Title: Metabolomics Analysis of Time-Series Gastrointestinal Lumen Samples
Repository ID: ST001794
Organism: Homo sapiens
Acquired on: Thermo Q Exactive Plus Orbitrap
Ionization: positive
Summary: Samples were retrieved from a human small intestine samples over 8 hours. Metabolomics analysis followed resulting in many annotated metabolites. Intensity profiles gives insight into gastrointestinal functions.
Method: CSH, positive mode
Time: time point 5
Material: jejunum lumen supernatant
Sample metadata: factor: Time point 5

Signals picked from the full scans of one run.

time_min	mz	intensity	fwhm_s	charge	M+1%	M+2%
7.96	139.1235	7.1e5	19	-	-	-
7.96	770.4555	1.5e5	4	-	-	-
7.96	196.1620	1.4e5	11	-	-	-
7.96	304.2622	1.2e5	12	-	-	-
7.96	281.2682	1.1e5	8	-	-	-
7.96	227.9560	1.0e5	3	-	-	-
7.96	218.1524	9.9e4	5	-	-	-
7.97	167.1549	1.4e5	8	-	-	-
7.98	836.6975	1.0e5	3	-	-	-
7.99	196.1598	1.8e5	36	-	-	-
7.99	159.0272	1.2e5	13	-	-	-
8.00	215.1058	1.2e5	5	-	-	-
8.01	804.5496	3.3e5	42	-	-	-
8.01	835.6452	1.7e5	2	-	-	-
8.01	198.1965	1.3e5	6	-	-	-
8.01	449.1552	1.2e5	3	-	-	-
8.01	124.0874	1.0e5	3	-	-	-
8.03	214.0611	1.3e5	4	-	-	-
8.03	492.8858	9.7e4	2	-	-	-
8.03	140.9979	1.1e5	6	-	-	-
8.04	180.1025	1.6e5	7	-	-	-
8.04	877.6344	1.5e5	4	1	44	-
8.05	354.8957	1.5e5	3	-	-	-
8.06	863.6679	2.9e5	6	-	-	-
8.06	856.7058	2.3e5	6	-	-	-
8.07	857.7089	2.1e5	6	-	-	-
8.09	658.6134	1.5e5	4	-	-	-
8.09	907.2628	1.8e5	5	1	80	48
8.09	196.2195	1.0e5	5	-	-	-
8.10	214.1197	1.4e5	4	-	-	-
8.10	636.6318	1.2e5	3	-	-	-
8.10	214.0568	1.2e5	7	-	-	-
8.10	170.1181	1.1e5	3	-	-	-
8.10	197.1683	1.1e5	42	-	-	-
8.10	140.9973	9.9e4	14	-	-	-
8.11	158.0199	1.4e5	10	-	-	-
8.12	906.2628	2.1e5	4	-	-	-
8.12	142.1595	1.1e5	4	-	-	-
8.13	196.1807	1.5e5	5	-	-	-
8.13	180.1602	1.4e5	10	-	-	-
